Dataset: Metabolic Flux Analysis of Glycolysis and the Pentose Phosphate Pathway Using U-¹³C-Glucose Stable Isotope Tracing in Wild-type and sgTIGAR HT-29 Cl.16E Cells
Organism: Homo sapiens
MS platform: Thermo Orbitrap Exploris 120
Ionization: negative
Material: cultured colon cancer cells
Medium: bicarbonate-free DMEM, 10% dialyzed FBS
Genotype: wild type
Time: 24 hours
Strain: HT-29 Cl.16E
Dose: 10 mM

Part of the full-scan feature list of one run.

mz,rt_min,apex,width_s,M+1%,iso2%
365.118,0.55,3.3e5,1,-,-
540.331,0.55,3.2e5,2,-,-
295.155,0.55,3.2e5,2,-,-
543.377,0.55,3.0e5,2,-,-
557.321,0.55,3.0e5,2,-,-
636.350,0.55,2.9e5,2,-,-
462.299,0.55,2.7e5,2,36,-
94.030,0.55,2.7e5,1,-,-
343.213,0.55,2.7e5,2,-,-
455.347,0.55,2.7e5,1,-,-
339.041,0.55,2.6e5,1,-,-
227.129,0.55,2.6e5,2,-,-
535.316,0.55,2.5e5,1,-,-
353.233,0.55,2.5e5,3,-,-
555.417,0.55,2.5e5,1,-,-
327.218,0.55,2.4e5,2,-,-
513.203,0.55,2.4e5,1,-,-
502.294,0.55,2.3e5,2,-,-
197.118,0.55,2.2e5,2,-,-
251.108,0.55,2.1e5,1,-,-
345.228,0.55,2.1e5,1,-,-
172.991,0.55,2.0e6,1,-,-
436.283,0.55,1.8e6,2,22,-
500.278,0.55,1.6e6,2,25,7
498.263,0.55,1.3e6,2,24,-
524.278,0.55,1.1e6,2,29,-
526.315,0.55,8.6e5,2,28,-
221.082,0.55,7.6e5,1,-,-
285.126,0.55,7.4e5,1,16,-
503.288,0.55,6.9e5,2,31,-
527.288,0.55,6.6e5,2,29,-
185.118,0.55,6.4e5,1,-,-
514.325,0.55,6.4e5,2,33,-
134.047,0.55,5.3e5,2,-,-
501.272,0.55,4.8e5,2,23,-
450.207,0.55,4.5e5,1,33,-
526.295,0.55,4.4e5,2,-,-
255.103,0.55,4.3e5,1,-,-
177.092,0.55,4.3e5,1,-,-
699.417,0.55,4.3e5,2,35,-
529.304,0.55,4.1e5,2,29,-
452.278,0.55,4.0e5,2,-,-
481.304,0.55,3.8e5,2,34,26
267.160,0.55,3.3e5,1,-,-
173.118,0.55,3.1e5,1,-,-
639.396,0.55,2.9e5,1,-,-
129.092,0.55,2.8e5,2,-,-
476.278,0.55,2.7e5,2,-,-
713.397,0.55,2.7e5,2,-,-
453.340,0.55,2.6e5,1,-,-
439.293,0.55,2.5e5,2,-,-
135.051,0.55,2.4e5,1,-,-
498.290,0.56,1.1e6,2,28,-
450.263,0.56,5.9e5,2,-,-
132.013,0.56,5.1e5,1,-,-
705.437,0.56,3.1e5,2,36,-
270.117,0.56,2.8e5,2,-,-
264.158,0.56,2.6e5,1,-,-
289.102,0.56,1.4e6,2,19,-
418.069,0.56,1.1e6,1,15,-
74.007,0.56,8.4e5,2,-,-
333.092,0.56,6.7e5,2,17,-
415.095,0.56,4.0e5,1,-,-
171.103,0.56,3.8e5,2,-,-
171.060,0.56,2.1e5,1,-,-
188.039,0.57,4.7e5,2,-,-
201.026,0.58,4.3e5,19,-,-
112.986,0.58,8.1e5,4,-,-
188.986,0.59,3.9e5,2,-,-
123.902,0.63,2.5e5,18,-,-
154.947,0.63,2.1e5,70,-,-
143.991,0.71,3.0e5,19,-,-
115.076,0.77,2.4e5,7,-,-
168.989,0.78,7.1e5,2,-,-
101.061,0.80,3.1e5,6,7,-
182.046,0.83,5.1e5,6,-,-
371.059,0.83,5.8e5,14,24,-
111.020,0.84,4.3e5,4,-,-
119.947,0.84,2.8e5,19,-,-
73.030,0.86,2.9e5,6,-,-
214.033,0.86,7.8e5,3,8,-
211.059,0.87,5.0e5,8,10,-
281.101,0.87,3.9e5,5,17,-
165.078,0.89,3.3e5,6,10,-
149.061,0.89,2.3e5,8,-,-
80.965,0.90,3.0e5,1,-,-
77.015,0.91,3.0e5,1,-,-
80.965,0.92,1.0e6,2,-,-
95.025,0.92,5.1e5,3,6,-
150.056,0.93,1.3e6,1,-,-
138.056,0.94,2.7e5,1,-,-
142.087,0.95,4.4e5,9,-,-
168.989,0.95,7.5e5,8,-,-
201.025,0.96,3.0e5,9,-,-
122.061,0.96,3.8e5,5,10,-
138.056,0.97,5.0e5,4,-,-
73.030,0.97,2.6e5,2,-,-
116.929,0.98,7.4e5,3,-,-
169.070,0.98,4.3e5,3,8,-
168.989,1.00,7.0e5,3,-,-
116.929,1.00,7.2e5,1,-,-
119.947,1.00,3.3e5,3,-,-
143.991,1.01,3.8e5,11,-,-
101.061,1.03,2.7e5,10,-,-
183.066,1.04,2.2e5,1,-,-
150.056,1.06,4.9e5,3,-,-
119.947,1.06,3.0e5,4,-,-
168.989,1.07,6.9e5,4,-,-
73.030,1.07,3.0e5,6,-,-
355.045,1.08,3.2e5,10,-,-
184.070,1.09,7.8e5,2,5,-
116.929,1.09,7.0e5,5,-,-
268.044,1.09,4.4e5,5,-,-
201.026,1.09,3.1e5,6,-,-
134.895,1.09,2.3e5,6,-,-
460.009,1.09,2.1e5,10,21,-
438.027,1.09,6.1e5,10,-,-
143.991,1.09,3.1e5,2,-,-
287.051,1.09,2.5e5,5,-,-
375.031,1.10,1.0e6,10,-,-
139.076,1.10,6.4e5,5,10,-
134.895,1.10,2.5e5,1,-,-
73.030,1.11,2.9e5,4,-,-
168.989,1.11,7.8e5,3,-,-
201.025,1.11,3.0e5,1,-,-
101.061,1.12,1.7e6,8,-,-
457.034,1.12,3.4e5,10,27,-
134.895,1.12,2.5e5,7,-,-
166.051,1.13,2.3e5,4,-,-
115.040,1.16,8.4e5,3,-,-
119.947,1.16,3.0e5,3,-,-
168.067,1.16,2.2e5,5,-,-
168.989,1.17,7.1e5,3,-,-
246.008,1.17,3.6e5,4,10,-
116.929,1.18,6.4e5,5,-,-
115.040,1.19,7.3e5,2,-,-
134.047,1.19,3.2e5,4,-,-
73.030,1.19,2.8e5,9,6,-
119.947,1.20,3.1e5,2,-,-
128.072,1.20,2.6e5,7,10,-
134.047,1.21,4.0e5,1,-,-
101.061,1.21,3.9e5,2,-,-
119.947,1.22,3.2e5,2,-,-
141.017,1.22,2.0e6,33,-,-
134.047,1.23,4.1e5,2,-,-
134.047,1.26,3.7e5,4,-,-
116.929,1.27,5.8e5,8,-,-
141.017,1.28,2.0e6,4,-,-
143.991,1.28,3.9e5,16,-,-
248.023,1.29,2.6e5,4,9,5
119.947,1.31,3.1e5,5,-,-
141.017,1.32,2.0e6,1,-,-
126.905,1.33,7.8e5,1,-,-
119.947,1.33,3.6e5,4,-,-
211.883,1.34,2.9e5,2,-,-
126.905,1.34,1.7e6,2,-,-
239.103,1.36,2.6e5,10,16,-
168.989,1.38,6.8e5,7,-,-
141.017,1.38,2.1e6,9,-,-
522.284,1.38,3.0e5,44,-,-
205.119,1.39,5.3e5,8,-,-
200.056,1.40,8.0e5,5,-,-
111.020,1.40,3.6e5,4,-,-
119.947,1.40,2.9e5,2,-,-
248.079,1.40,1.1e6,4,18,24
306.058,1.40,8.4e5,5,11,-
429.050,1.40,2.2e5,5,-,-
279.039,1.41,1.1e6,5,10,36
110.025,1.41,3.3e5,3,-,-
328.040,1.41,3.1e5,5,-,-
73.030,1.41,2.7e5,10,-,-
251.089,1.41,2.3e5,4,-,-
116.929,1.41,7.5e5,5,-,-
347.047,1.41,3.5e5,5,13,-
325.065,1.42,4.4e5,5,11,-
119.947,1.42,2.7e5,1,-,-
168.989,1.42,6.6e5,4,-,-
112.052,1.42,6.5e5,31,-,-
192.067,1.42,2.7e5,2,-,-
284.056,1.42,2.1e5,5,-,-
597.305,1.43,3.0e5,39,32,-
87.045,1.44,2.6e5,6,-,-
112.052,1.44,1.3e6,1,-,-
119.947,1.44,3.2e5,1,-,-
192.067,1.45,4.8e5,3,-,-
116.929,1.46,6.1e5,2,-,-
112.052,1.46,1.6e6,4,4,-
121.030,1.46,1.4e6,2,-,-
143.991,1.46,3.6e5,3,-,-
119.947,1.46,2.6e5,1,-,-
305.023,1.47,2.6e5,38,-,-
71.014,1.47,2.2e5,2,-,-
119.947,1.48,2.9e5,3,-,-
110.976,1.48,2.4e5,3,-,-
192.067,1.49,4.7e5,5,-,-
83.025,1.49,5.0e5,4,-,-
101.061,1.50,3.0e5,5,-,-
168.989,1.51,6.1e5,2,-,-
195.087,1.54,5.5e5,4,9,-
143.991,1.55,4.2e5,5,-,-
234.992,1.55,2.3e5,4,-,-
141.017,1.55,2.2e6,5,-,-
116.929,1.55,5.0e5,6,-,-
209.046,1.55,2.5e5,3,14,-
101.061,1.56,6.3e5,4,-,-
171.885,1.57,4.4e5,1,-,-
217.878,1.57,2.9e5,1,-,-
197.906,1.58,7.3e5,1,-,-
134.895,1.59,5.4e5,5,-,-
115.921,1.59,3.7e5,3,-,-
986.972,1.59,2.2e5,4,-,-
152.911,1.59,1.7e6,2,-,-
571.854,1.59,1.5e6,4,-,-
672.805,1.59,8.6e5,4,-,-
101.061,1.59,7.3e5,4,7,-
757.783,1.59,6.7e5,4,-,-
832.991,1.59,4.3e5,4,-,-
249.892,1.59,3.7e5,3,-,-
688.779,1.59,3.6e5,4,-,-
748.013,1.59,3.5e5,4,24,-
663.035,1.59,2.6e5,4,-,-
486.876,1.60,1.6e6,4,-,-
225.927,1.60,1.4e6,3,-,-
656.831,1.60,1.0e6,4,-,-
502.850,1.60,9.4e5,4,-,-
316.921,1.60,8.8e5,4,-,-
241.899,1.60,6.7e5,3,-,-
203.087,1.60,5.6e5,2,-,-
842.760,1.60,5.1e5,4,-,-
817.017,1.60,4.9e5,4,18,-
240.902,1.60,4.8e5,4,-,-
213.917,1.60,4.3e5,3,-,-
826.787,1.60,4.0e5,4,-,-
603.802,1.60,3.2e5,4,-,-
773.757,1.60,2.9e5,4,-,-
223.075,1.60,2.4e5,4,-,-
201.071,1.60,2.3e5,3,-,-
149.913,1.60,2.2e5,4,-,-
401.899,1.60,2.0e6,4,-,-
231.944,1.60,1.8e6,4,-,-
161.914,1.60,1.3e6,3,-,-
197.906,1.60,7.0e5,2,-,-
417.873,1.60,5.6e5,4,-,-
901.994,1.60,3.9e5,4,-,-
200.908,1.60,2.6e5,3,-,-
202.079,1.60,1.0e6,4,-,-
195.906,1.60,5.8e5,4,-,-
106.918,1.60,5.7e5,4,-,-
647.061,1.60,5.0e5,4,18,-
1002.945,1.60,2.1e5,3,-,-
587.828,1.61,9.6e5,4,-,-
168.989,1.61,8.2e5,6,-,-
741.809,1.61,6.5e5,4,-,-
199.902,1.61,3.6e5,3,-,-
927.738,1.61,3.0e5,4,-,-
334.978,1.61,7.9e5,2,-,-
732.039,1.61,5.6e5,4,19,-
201.026,1.61,4.9e5,31,-,-
917.968,1.61,3.2e5,4,-,-
339.995,1.62,3.8e5,2,-,-
336.985,1.62,3.4e5,2,-,-
336.974,1.62,3.0e5,2,-,-
338.991,1.62,3.0e5,2,-,-
73.030,1.62,2.9e5,13,-,-
858.734,1.62,2.4e5,4,-,-
171.885,1.63,4.2e5,2,-,-
217.878,1.63,2.2e5,1,-,-
143.991,1.64,2.4e5,1,-,-
155.074,1.64,2.5e5,1,-,-
129.019,1.65,4.8e5,2,-,-
157.080,1.66,3.8e5,2,-,-
119.947,1.66,2.1e5,2,-,-
158.084,1.66,4.1e5,5,-,-
238.045,1.67,9.0e5,5,10,-
85.029,1.67,6.7e5,4,5,-
168.989,1.67,5.6e5,2,-,-
129.019,1.67,4.9e5,2,6,-
110.981,1.67,3.8e5,5,-,-
153.067,1.68,9.8e5,5,-,-
240.087,1.68,3.8e5,5,6,-
235.070,1.68,6.9e5,5,12,-
243.061,1.68,4.6e5,5,-,-
333.137,1.68,2.1e5,4,-,-
116.929,1.69,4.6e5,6,-,-
157.080,1.69,4.1e5,2,-,-
242.058,1.69,3.5e5,5,-,-
108.007,1.69,3.3e5,5,-,-
240.051,1.69,3.0e5,5,-,-
158.082,1.69,2.8e5,9,12,-
239.083,1.69,2.7e5,5,-,-
334.140,1.69,2.7e5,4,31,-
329.123,1.69,2.4e5,4,-,-
155.074,1.69,3.6e5,4,-,-
237.077,1.69,2.5e5,5,-,-
119.947,1.70,2.4e5,2,-,-
141.017,1.70,2.0e6,6,-,-
119.947,1.74,2.9e5,3,-,-
192.061,1.74,2.7e5,6,-,-
116.929,1.75,4.1e5,3,-,-
168.989,1.76,5.4e5,4,-,-
143.991,1.76,4.4e5,8,-,-
191.103,1.77,2.5e5,6,7,-
119.947,1.79,2.8e5,6,-,-
168.989,1.79,5.1e5,3,-,-
143.991,1.79,4.8e5,1,-,-
143.991,1.80,4.8e5,4,-,-
116.929,1.84,3.7e5,2,-,-
136.007,1.85,5.0e5,2,5,6
163.018,1.86,6.5e5,4,6,5
236.004,1.86,3.6e5,4,15,5
108.020,1.86,2.8e5,3,10,-
247.996,1.86,2.1e5,4,-,-
112.052,1.87,3.5e5,22,-,-
143.991,1.89,4.6e5,3,-,-
119.947,1.89,2.1e5,3,-,-
116.929,1.90,3.3e5,1,-,-
186.114,1.92,1.2e6,4,10,-
143.991,1.93,4.9e5,3,-,-
116.929,1.93,3.3e5,3,-,-
168.989,1.95,4.3e5,2,-,-
168.989,1.97,4.5e5,49,-,-
116.929,2.00,3.1e5,6,-,-
272.090,2.01,9.3e5,4,19,6
352.051,2.01,3.9e5,5,16,-
349.077,2.02,4.2e5,5,18,-
143.991,2.03,5.2e5,5,3,-
85.004,2.05,4.0e5,36,-,-
201.026,2.06,1.3e6,22,7,16
119.947,2.08,2.2e5,4,-,-
143.991,2.09,6.1e5,4,-,-
116.929,2.09,3.1e5,2,-,-
223.020,2.09,2.7e5,27,-,-
305.023,2.10,4.5e5,26,-,-
119.947,2.10,2.2e5,5,-,-
143.991,2.11,6.0e5,3,-,-
234.976,2.11,4.2e5,22,-,-
217.003,2.11,9.7e5,32,-,-
387.026,2.12,3.0e5,25,-,-
116.929,2.14,2.8e5,1,-,-
165.075,2.15,1.2e6,1,-,-
242.039,2.15,2.6e5,5,15,-
72.009,2.16,3.6e5,1,-,-
492.084,2.16,2.4e5,2,-,-
72.009,2.17,8.6e5,1,-,-
157.062,2.17,7.2e5,3,-,-
86.025,2.17,4.3e5,3,-,-
130.051,2.18,1.8e6,2,7,-
515.139,2.18,7.7e5,6,-,-
597.142,2.18,3.9e5,6,29,-
144.067,2.18,3.6e5,3,-,-
445.091,2.19,3.0e5,4,-,-
280.013,2.19,2.7e5,5,-,-
293.175,2.19,2.3e5,4,-,-
134.895,2.19,2.3e5,7,-,-
134.047,2.19,2.2e5,15,-,-
130.051,2.19,1.5e6,2,-,-
221.113,2.19,3.6e5,4,-,-
436.110,2.19,2.2e5,4,-,-
433.136,2.20,1.3e6,5,24,4
222.030,2.20,7.1e5,3,12,-
274.071,2.20,4.1e5,4,-,-
554.167,2.20,3.2e5,3,31,-
240.101,2.20,2.4e5,3,-,-
391.125,2.20,2.3e5,5,-,-
72.009,2.20,1.9e6,3,-,-
725.254,2.20,5.0e5,3,29,-
702.200,2.20,4.8e5,5,40,-
112.052,2.20,4.4e5,5,-,-
146.056,2.20,4.3e5,3,-,-
807.257,2.20,4.2e5,4,42,15
303.097,2.20,3.9e5,3,-,-
145.053,2.20,3.4e5,2,-,-
103.040,2.20,3.2e5,4,-,-
598.202,2.20,2.8e5,4,54,17
550.149,2.20,2.5e5,4,-,-
298.130,2.20,2.4e5,4,-,-
277.082,2.20,2.1e5,3,-,-
705.174,2.20,2.1e5,4,-,-
538.194,2.21,1.5e6,4,30,-
620.197,2.21,1.1e6,4,39,6
302.094,2.21,9.5e5,3,-,-
296.074,2.21,8.5e5,3,10,-
301.090,2.21,7.3e5,3,-,-
238.095,2.21,5.9e5,3,-,-
116.929,2.21,5.8e5,6,-,-
275.075,2.21,4.8e5,3,-,-
143.046,2.21,4.3e5,4,-,-
411.141,2.21,3.7e5,5,31,14
636.170,2.21,3.3e5,4,31,-
165.069,2.21,3.2e5,3,-,-
100.934,2.21,2.3e5,2,-,-
202.079,2.21,9.4e5,4,17,-
222.030,2.21,7.8e5,3,11,45
367.106,2.21,7.2e5,4,-,-
233.078,2.21,6.2e5,3,8,-
239.098,2.21,6.0e5,3,-,-
203.087,2.21,4.8e5,4,-,-
269.055,2.21,4.6e5,3,16,31
85.004,2.21,4.4e5,9,-,-
250.053,2.21,3.8e5,6,-,-
